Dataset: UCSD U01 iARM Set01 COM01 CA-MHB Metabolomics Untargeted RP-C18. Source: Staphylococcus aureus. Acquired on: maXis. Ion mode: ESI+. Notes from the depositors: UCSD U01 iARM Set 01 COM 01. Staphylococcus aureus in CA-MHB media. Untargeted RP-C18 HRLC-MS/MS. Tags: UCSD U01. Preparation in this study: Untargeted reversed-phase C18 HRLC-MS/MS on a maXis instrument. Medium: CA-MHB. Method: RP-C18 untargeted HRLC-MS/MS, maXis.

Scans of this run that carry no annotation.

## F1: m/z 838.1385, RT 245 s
827.428 (15%)
653.363 (20%)
638.349 (11%)
584.329 (12%)
583.325 (32%)
545.803 (7%)
537.301 (8%)
455.265 (7%)
453.247 (13%)
342.183 (14%)
340.164 (13%)
246.120 (13%)
245.117 (100%)
230.114 (7%)

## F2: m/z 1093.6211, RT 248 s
928.504 (9%)
927.498 (15%)
926.499 (34%)
865.473 (5%)
638.343 (5%)
584.327 (4%)
583.327 (23%)
472.243 (10%)
455.268 (6%)
345.189 (18%)
344.184 (100%)
229.121 (7%)
227.107 (14%)
199.111 (5%)

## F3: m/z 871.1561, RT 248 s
653.367 (32%)
638.348 (20%)
584.325 (18%)
583.328 (54%)
486.272 (13%)
453.250 (25%)
345.187 (23%)
344.186 (100%)
342.182 (18%)
340.164 (20%)
230.123 (12%)
227.107 (33%)
226.122 (14%)
199.111 (16%)

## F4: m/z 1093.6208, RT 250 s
1032.620 (6%)
933.539 (7%)
928.498 (7%)
927.509 (23%)
926.493 (39%)
584.327 (10%)
583.323 (35%)
472.239 (9%)
345.181 (12%)
344.185 (100%)
342.185 (8%)
230.117 (6%)
227.109 (21%)
199.113 (9%)

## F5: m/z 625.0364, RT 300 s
623.033 (18%)
622.030 (100%)
558.018 (4%)
540.007 (11%)
477.990 (4%)
475.994 (2%)

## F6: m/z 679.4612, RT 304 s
679.461 (100%)
679.341 (4%)

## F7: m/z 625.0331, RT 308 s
623.033 (18%)
622.030 (100%)
558.016 (4%)
540.007 (10%)
477.990 (4%)

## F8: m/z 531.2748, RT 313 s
437.189 (10%)
263.131 (8%)
135.085 (13%)
133.069 (22%)
120.093 (14%)
119.091 (100%)
118.091 (16%)
107.091 (3%)
83.055 (4%)

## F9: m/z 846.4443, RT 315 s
438.195 (6%)
437.196 (100%)
415.215 (11%)
281.138 (5%)
135.086 (14%)
119.089 (11%)

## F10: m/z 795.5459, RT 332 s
795.545 (100%)

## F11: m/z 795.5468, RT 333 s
795.546 (100%)

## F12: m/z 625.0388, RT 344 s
623.033 (18%)
622.030 (100%)
558.017 (4%)
540.007 (11%)
477.990 (4%)
475.995 (2%)
455.989 (2%)
393.972 (2%)

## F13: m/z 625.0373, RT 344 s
623.033 (18%)
622.030 (100%)
558.018 (4%)
540.007 (11%)
477.991 (4%)
475.994 (3%)
455.990 (2%)
393.972 (2%)

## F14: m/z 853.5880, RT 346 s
853.587 (100%)

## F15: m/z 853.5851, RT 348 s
853.587 (100%)
853.488 (8%)
853.452 (4%)

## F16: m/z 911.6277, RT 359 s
911.630 (100%)
911.403 (3%)

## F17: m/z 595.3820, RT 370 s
595.384 (100%)
509.278 (2%)

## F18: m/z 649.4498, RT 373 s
649.452 (100%)
117.095 (4%)

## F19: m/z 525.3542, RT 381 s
525.353 (100%)
522.338 (3%)

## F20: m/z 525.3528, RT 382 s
525.352 (100%)

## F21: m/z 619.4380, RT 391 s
619.441 (52%)
558.019 (36%)
541.011 (9%)
540.008 (100%)
477.991 (36%)
475.995 (18%)
457.985 (4%)
455.989 (16%)
415.974 (14%)
413.980 (11%)
393.973 (17%)
353.958 (6%)
351.962 (7%)
331.955 (10%)

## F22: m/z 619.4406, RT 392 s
619.441 (59%)
558.018 (34%)
541.012 (8%)
540.007 (100%)
477.992 (41%)
475.994 (20%)
457.985 (5%)
455.990 (15%)
415.973 (14%)
413.982 (12%)
393.972 (18%)
351.963 (7%)
331.955 (9%)
289.946 (5%)

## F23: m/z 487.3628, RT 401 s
487.362 (100%)
485.114 (27%)

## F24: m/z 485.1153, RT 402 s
485.114 (100%)
177.115 (29%)

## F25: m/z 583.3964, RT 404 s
583.394 (100%)
558.018 (4%)
369.363 (2%)
368.354 (8%)
311.299 (5%)
175.139 (4%)
117.097 (2%)

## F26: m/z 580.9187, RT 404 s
368.354 (100%)
311.298 (34%)
175.139 (55%)
123.121 (39%)
117.098 (41%)

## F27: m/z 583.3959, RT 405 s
583.395 (100%)
558.015 (4%)
369.356 (3%)
368.351 (7%)
123.121 (2%)
117.097 (4%)

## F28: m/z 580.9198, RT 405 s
369.359 (25%)
368.352 (100%)
117.096 (43%)
102.096 (22%)

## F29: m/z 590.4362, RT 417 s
590.434 (100%)
587.560 (21%)
233.178 (27%)
175.137 (38%)
117.095 (80%)
115.080 (18%)

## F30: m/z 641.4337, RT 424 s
641.438 (100%)
175.138 (3%)
117.098 (5%)

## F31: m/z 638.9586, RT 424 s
429.279 (37%)
233.177 (72%)
175.137 (100%)
117.097 (88%)
115.079 (34%)

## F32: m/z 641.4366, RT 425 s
641.439 (100%)
347.918 (1%)
331.211 (1%)
233.179 (2%)
175.138 (3%)
117.097 (4%)

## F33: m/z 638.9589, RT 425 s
429.284 (24%)
371.246 (30%)
313.202 (24%)
233.179 (51%)
175.137 (68%)
117.097 (100%)

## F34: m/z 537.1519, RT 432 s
371.104 (19%)
357.070 (18%)
356.073 (34%)
355.073 (100%)
300.066 (17%)
299.065 (56%)
287.010 (14%)
286.014 (18%)
285.012 (69%)
281.053 (14%)
225.048 (38%)
224.068 (15%)
223.068 (65%)
73.053 (13%)

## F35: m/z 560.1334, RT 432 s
560.138 (100%)
359.072 (8%)
358.070 (13%)
357.074 (11%)
356.073 (7%)
302.062 (8%)
301.063 (16%)
300.070 (11%)
287.014 (6%)
227.044 (9%)
225.068 (19%)
225.049 (8%)
224.069 (10%)
223.067 (8%)

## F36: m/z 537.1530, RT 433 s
371.105 (17%)
359.033 (14%)
357.071 (22%)
356.071 (49%)
355.072 (100%)
301.061 (17%)
300.063 (19%)
299.064 (61%)
287.011 (15%)
286.012 (23%)
285.012 (72%)
282.283 (19%)
225.047 (33%)
223.068 (52%)

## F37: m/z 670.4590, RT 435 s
670.458 (100%)
668.122 (2%)
667.797 (3%)
667.455 (3%)
389.252 (2%)
313.204 (1%)
291.220 (2%)
233.178 (3%)
186.129 (1%)
175.136 (3%)
157.107 (1%)
117.096 (3%)

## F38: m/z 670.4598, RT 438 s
670.459 (100%)
668.121 (2%)
667.788 (2%)
667.457 (3%)
667.418 (2%)
487.332 (1%)
447.296 (1%)
371.245 (1%)
233.178 (3%)
175.137 (3%)
157.107 (1%)
117.098 (4%)
81.038 (1%)
59.055 (1%)

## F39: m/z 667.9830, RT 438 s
447.298 (28%)
429.282 (27%)
331.212 (29%)
233.179 (58%)
175.136 (99%)
117.097 (100%)
99.089 (29%)

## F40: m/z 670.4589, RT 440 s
670.458 (100%)
668.460 (3%)
668.126 (4%)
667.791 (10%)
667.454 (7%)
622.024 (3%)
447.304 (2%)
389.256 (4%)
233.177 (4%)
175.140 (2%)
157.109 (2%)
117.094 (4%)
87.049 (2%)

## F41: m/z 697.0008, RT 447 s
621.424 (12%)
505.335 (12%)
447.296 (21%)
389.253 (14%)
331.217 (12%)
313.199 (14%)
291.223 (16%)
233.178 (29%)
215.150 (17%)
186.128 (30%)
175.138 (48%)
117.096 (100%)
115.081 (16%)
81.038 (14%)

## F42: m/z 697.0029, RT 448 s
563.389 (22%)
545.371 (23%)
447.299 (20%)
389.258 (20%)
313.199 (23%)
233.179 (54%)
215.150 (22%)
186.126 (28%)
175.137 (72%)
157.108 (21%)
117.094 (100%)

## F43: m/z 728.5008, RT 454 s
728.500 (100%)
389.252 (2%)
313.207 (2%)
291.220 (2%)
233.180 (3%)
176.142 (1%)
175.137 (5%)
117.095 (5%)
99.087 (1%)

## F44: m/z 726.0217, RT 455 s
331.212 (10%)
313.201 (14%)
291.222 (10%)
233.177 (38%)
186.129 (15%)
175.137 (41%)
157.109 (14%)
117.097 (100%)

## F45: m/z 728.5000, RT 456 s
728.501 (100%)
603.416 (1%)
429.288 (1%)
389.250 (2%)
331.208 (1%)
291.219 (1%)
255.160 (1%)
233.177 (3%)
215.147 (1%)
186.131 (2%)
175.137 (4%)
157.111 (1%)
117.096 (5%)
87.050 (1%)

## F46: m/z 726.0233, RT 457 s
389.256 (21%)
331.218 (18%)
313.204 (20%)
291.221 (23%)
234.183 (17%)
233.177 (83%)
215.150 (27%)
186.128 (45%)
175.137 (61%)
157.108 (31%)
118.100 (17%)
117.094 (100%)
115.081 (19%)
81.038 (38%)

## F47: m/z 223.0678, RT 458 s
211.012 (11%)
210.013 (12%)
209.016 (100%)
208.036 (8%)
207.037 (41%)
191.004 (38%)
169.039 (14%)
151.030 (11%)
73.053 (8%)

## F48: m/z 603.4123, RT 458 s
603.410 (100%)
601.451 (2%)
206.145 (2%)
157.129 (3%)

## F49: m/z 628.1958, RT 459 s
372.106 (10%)
371.104 (21%)
359.031 (23%)
357.071 (18%)
356.074 (35%)
355.072 (100%)
300.065 (16%)
299.064 (54%)
286.012 (11%)
285.012 (40%)
281.054 (12%)
225.047 (24%)
224.068 (10%)
223.068 (62%)

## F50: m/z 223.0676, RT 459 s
210.015 (21%)
209.016 (100%)
208.036 (7%)
207.036 (52%)
198.995 (7%)
191.005 (39%)
169.039 (19%)
151.028 (10%)
91.061 (7%)
73.052 (10%)

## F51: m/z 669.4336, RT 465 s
669.431 (100%)
667.797 (8%)
667.458 (9%)
646.939 (4%)
646.424 (7%)
622.023 (3%)
429.286 (4%)
233.179 (7%)
203.129 (3%)
175.137 (10%)
146.117 (4%)
117.095 (14%)
87.049 (15%)

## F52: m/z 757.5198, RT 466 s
757.519 (100%)
661.449 (1%)
563.374 (1%)
447.290 (1%)
389.253 (1%)
291.224 (1%)
244.166 (1%)
233.177 (3%)
215.148 (1%)
186.129 (4%)
175.137 (6%)
117.095 (10%)
115.084 (1%)
99.086 (1%)

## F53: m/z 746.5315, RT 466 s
563.379 (11%)
429.284 (10%)
389.254 (9%)
371.244 (12%)
331.207 (10%)
313.204 (10%)
291.220 (9%)
233.177 (38%)
186.126 (12%)
177.096 (18%)
175.137 (68%)
117.097 (100%)
115.081 (10%)
87.049 (8%)

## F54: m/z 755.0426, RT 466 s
752.503 (11%)
751.493 (14%)
545.368 (10%)
389.248 (19%)
371.246 (10%)
313.200 (13%)
291.219 (11%)
244.169 (11%)
233.177 (54%)
186.129 (22%)
176.141 (10%)
175.137 (76%)
117.096 (100%)
81.036 (11%)

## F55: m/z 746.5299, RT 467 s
447.295 (11%)
389.253 (11%)
313.195 (16%)
291.224 (13%)
233.178 (39%)
215.149 (9%)
175.137 (73%)
157.127 (9%)
157.107 (9%)
119.091 (15%)
118.101 (11%)
117.097 (100%)
115.081 (22%)
81.037 (11%)

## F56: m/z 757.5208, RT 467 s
757.521 (100%)
505.335 (1%)
447.294 (1%)
389.257 (1%)
291.220 (2%)
233.178 (3%)
215.147 (2%)
186.129 (3%)
176.140 (1%)
175.137 (6%)
157.107 (1%)
117.095 (5%)
115.080 (1%)
99.085 (1%)

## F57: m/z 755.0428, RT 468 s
737.495 (11%)
505.337 (11%)
429.283 (12%)
389.253 (10%)
331.212 (12%)
313.203 (20%)
291.220 (16%)
244.163 (13%)
233.178 (44%)
186.129 (23%)
175.136 (59%)
157.126 (12%)
157.107 (14%)
117.097 (100%)

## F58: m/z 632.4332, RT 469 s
632.432 (100%)
360.034 (3%)
359.025 (3%)
358.072 (6%)
357.070 (9%)
356.074 (9%)
355.075 (10%)
300.064 (4%)
299.067 (6%)
287.012 (6%)
285.008 (4%)
225.050 (4%)
223.068 (5%)
157.128 (5%)

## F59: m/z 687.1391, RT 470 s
687.138 (100%)
685.436 (3%)
679.462 (3%)
519.261 (4%)
429.286 (3%)
371.242 (3%)
331.219 (3%)
313.200 (5%)
255.163 (3%)
233.180 (5%)
215.147 (5%)
175.139 (4%)
117.098 (6%)
87.051 (4%)

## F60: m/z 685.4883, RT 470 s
447.299 (47%)
371.244 (76%)
313.202 (30%)
291.217 (35%)
233.179 (63%)
215.151 (44%)
186.128 (30%)
175.138 (100%)
157.109 (58%)
118.099 (30%)
117.097 (93%)
99.088 (32%)
87.049 (65%)
81.038 (31%)

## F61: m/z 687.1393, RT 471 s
687.139 (100%)
685.444 (3%)
505.338 (3%)
389.255 (4%)
371.243 (4%)
331.212 (5%)
255.154 (3%)
233.178 (10%)
186.129 (8%)
175.137 (14%)
157.125 (5%)
117.096 (15%)
99.085 (3%)
87.051 (7%)

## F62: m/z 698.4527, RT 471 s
698.454 (100%)
676.449 (3%)
675.458 (2%)
355.074 (3%)
299.066 (2%)
175.137 (3%)
145.092 (3%)
87.050 (16%)

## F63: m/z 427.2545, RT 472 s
427.253 (90%)
281.071 (47%)
265.078 (53%)
233.002 (38%)
229.006 (73%)
214.990 (58%)
213.009 (100%)
210.996 (34%)
198.995 (61%)
197.015 (79%)
196.981 (24%)
195.000 (40%)
180.985 (29%)
179.005 (55%)

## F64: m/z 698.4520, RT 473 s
698.452 (100%)
675.954 (4%)
675.450 (3%)
341.204 (4%)
261.172 (3%)
203.131 (2%)
88.054 (3%)
87.050 (15%)

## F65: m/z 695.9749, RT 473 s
693.473 (24%)
675.954 (38%)
652.456 (21%)
203.128 (29%)
87.050 (100%)

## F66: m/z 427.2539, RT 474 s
427.254 (100%)
281.071 (48%)
265.077 (65%)
247.016 (32%)
229.005 (81%)
214.990 (63%)
213.011 (91%)
210.995 (35%)
198.995 (64%)
197.016 (95%)
195.000 (57%)
180.985 (36%)
179.004 (46%)
164.990 (27%)

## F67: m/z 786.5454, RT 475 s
786.543 (100%)
698.954 (2%)
313.205 (2%)
233.175 (3%)
215.151 (2%)
186.129 (3%)
175.136 (7%)
117.097 (6%)
81.038 (2%)

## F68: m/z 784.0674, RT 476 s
389.260 (19%)
313.199 (21%)
291.218 (36%)
255.160 (16%)
233.177 (46%)
215.149 (21%)
186.128 (39%)
176.137 (19%)
175.136 (80%)
157.108 (17%)
117.096 (100%)
115.080 (21%)

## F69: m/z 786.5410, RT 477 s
786.542 (100%)
447.295 (2%)
429.289 (1%)
313.203 (2%)
291.220 (1%)
273.165 (1%)
233.179 (4%)
190.909 (1%)
186.128 (4%)
175.138 (5%)
117.096 (8%)
99.086 (1%)
87.047 (1%)
81.038 (1%)

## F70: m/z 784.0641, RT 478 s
661.452 (9%)
603.408 (9%)
429.282 (8%)
389.261 (10%)
313.208 (10%)
291.224 (12%)
233.179 (34%)
215.149 (15%)
186.129 (24%)
175.135 (52%)
157.104 (10%)
118.101 (12%)
117.096 (100%)
115.082 (10%)

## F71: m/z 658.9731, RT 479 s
495.258 (37%)
157.128 (100%)
117.096 (21%)
99.085 (18%)

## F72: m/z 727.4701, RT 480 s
727.474 (100%)
725.843 (4%)
704.982 (4%)
704.468 (3%)
686.448 (4%)
685.437 (11%)
261.175 (4%)
203.133 (3%)
87.049 (9%)

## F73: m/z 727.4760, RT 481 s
727.473 (100%)
725.499 (3%)
704.978 (3%)
704.467 (5%)
686.436 (8%)
685.432 (17%)
145.090 (3%)
87.049 (10%)

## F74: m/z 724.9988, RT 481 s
721.490 (19%)
704.462 (15%)
686.440 (39%)
685.435 (100%)
663.449 (27%)
607.391 (23%)
551.334 (25%)
203.134 (19%)
87.050 (81%)

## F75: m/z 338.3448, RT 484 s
338.346 (89%)
149.136 (64%)
135.122 (78%)
128.112 (44%)
121.107 (88%)
114.097 (63%)
111.086 (63%)
109.107 (49%)
107.091 (50%)
100.081 (73%)
97.107 (75%)
97.069 (46%)
95.091 (59%)
83.092 (100%)

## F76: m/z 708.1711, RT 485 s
708.169 (100%)
706.487 (33%)
706.148 (24%)
361.029 (30%)
359.070 (20%)
358.070 (34%)
357.069 (61%)
356.072 (37%)
355.075 (33%)
302.062 (20%)
301.062 (24%)
300.066 (24%)
299.065 (21%)
223.067 (30%)

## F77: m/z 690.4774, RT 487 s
690.473 (100%)
688.484 (3%)
688.148 (5%)
687.809 (14%)
687.471 (39%)
687.135 (34%)
686.807 (14%)
429.285 (3%)
233.181 (2%)
190.905 (8%)
157.124 (3%)
87.050 (3%)

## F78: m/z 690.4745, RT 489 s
690.475 (100%)
688.480 (2%)
688.142 (3%)
687.809 (7%)
687.471 (17%)
687.141 (18%)
686.804 (9%)
603.404 (2%)
411.278 (2%)
233.174 (2%)
215.169 (4%)
190.907 (4%)
157.126 (8%)
117.097 (3%)

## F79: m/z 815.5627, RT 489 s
815.564 (100%)
389.260 (2%)
284.819 (1%)
233.178 (5%)
215.149 (2%)
186.129 (3%)
176.141 (2%)
175.136 (5%)
117.096 (8%)

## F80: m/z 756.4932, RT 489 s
756.495 (100%)
203.132 (5%)
87.050 (8%)

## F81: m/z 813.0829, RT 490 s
545.362 (24%)
505.335 (19%)
291.224 (21%)
244.168 (21%)
233.178 (62%)
186.130 (51%)
175.136 (77%)
157.110 (21%)
117.096 (100%)
115.083 (21%)

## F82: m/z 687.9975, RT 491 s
686.440 (59%)
685.435 (100%)
447.291 (7%)
355.076 (9%)
233.181 (12%)
190.906 (12%)
175.138 (20%)
157.126 (26%)
117.096 (13%)
115.080 (6%)
99.087 (10%)

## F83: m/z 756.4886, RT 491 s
756.491 (100%)
87.051 (17%)

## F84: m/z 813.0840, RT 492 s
505.338 (19%)
447.297 (21%)
331.203 (20%)
291.219 (28%)
233.177 (61%)
215.153 (37%)
215.133 (17%)
186.128 (34%)
175.138 (100%)
157.128 (26%)
157.105 (17%)
117.096 (93%)

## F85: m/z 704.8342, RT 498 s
663.449 (58%)
607.393 (53%)
552.336 (31%)
551.331 (63%)
429.086 (27%)
371.104 (39%)
359.031 (63%)
356.072 (37%)
355.074 (100%)
299.066 (81%)
285.009 (35%)
223.067 (31%)
175.138 (33%)
117.098 (57%)

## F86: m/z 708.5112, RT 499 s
706.819 (63%)
706.486 (100%)
706.152 (86%)
705.817 (9%)
705.475 (6%)
664.458 (18%)
663.455 (30%)
608.393 (15%)
607.393 (35%)
552.332 (14%)
551.329 (31%)
496.270 (10%)
495.266 (22%)
157.126 (6%)

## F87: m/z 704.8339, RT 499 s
664.461 (30%)
663.456 (84%)
607.394 (100%)
551.331 (81%)
495.269 (62%)
359.031 (31%)
357.070 (32%)
356.076 (31%)
355.071 (81%)
299.063 (32%)
233.178 (37%)
223.065 (25%)
157.127 (35%)
117.096 (46%)

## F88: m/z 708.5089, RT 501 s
706.821 (64%)
706.487 (98%)
706.151 (100%)
705.474 (8%)
704.982 (7%)
664.457 (13%)
663.457 (30%)
608.395 (14%)
607.392 (35%)
552.333 (12%)
551.332 (32%)
496.272 (6%)
495.267 (28%)
157.127 (9%)

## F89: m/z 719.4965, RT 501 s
719.494 (100%)
664.457 (7%)
663.452 (15%)
608.400 (4%)
607.395 (22%)
552.328 (4%)
551.328 (18%)
496.273 (6%)
495.263 (13%)
371.244 (2%)
157.125 (3%)
101.094 (2%)

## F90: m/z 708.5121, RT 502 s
706.822 (59%)
706.485 (100%)
706.151 (86%)
705.479 (7%)
704.972 (13%)
664.458 (15%)
663.456 (31%)
608.394 (17%)
607.393 (38%)
552.335 (10%)
551.332 (27%)
496.272 (7%)
495.267 (26%)
157.128 (8%)

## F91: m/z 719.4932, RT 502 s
719.494 (100%)
664.458 (10%)
663.454 (17%)
608.398 (9%)
607.393 (34%)
552.333 (9%)
551.330 (34%)
496.278 (5%)
495.268 (25%)
371.242 (3%)
157.127 (4%)
99.087 (5%)
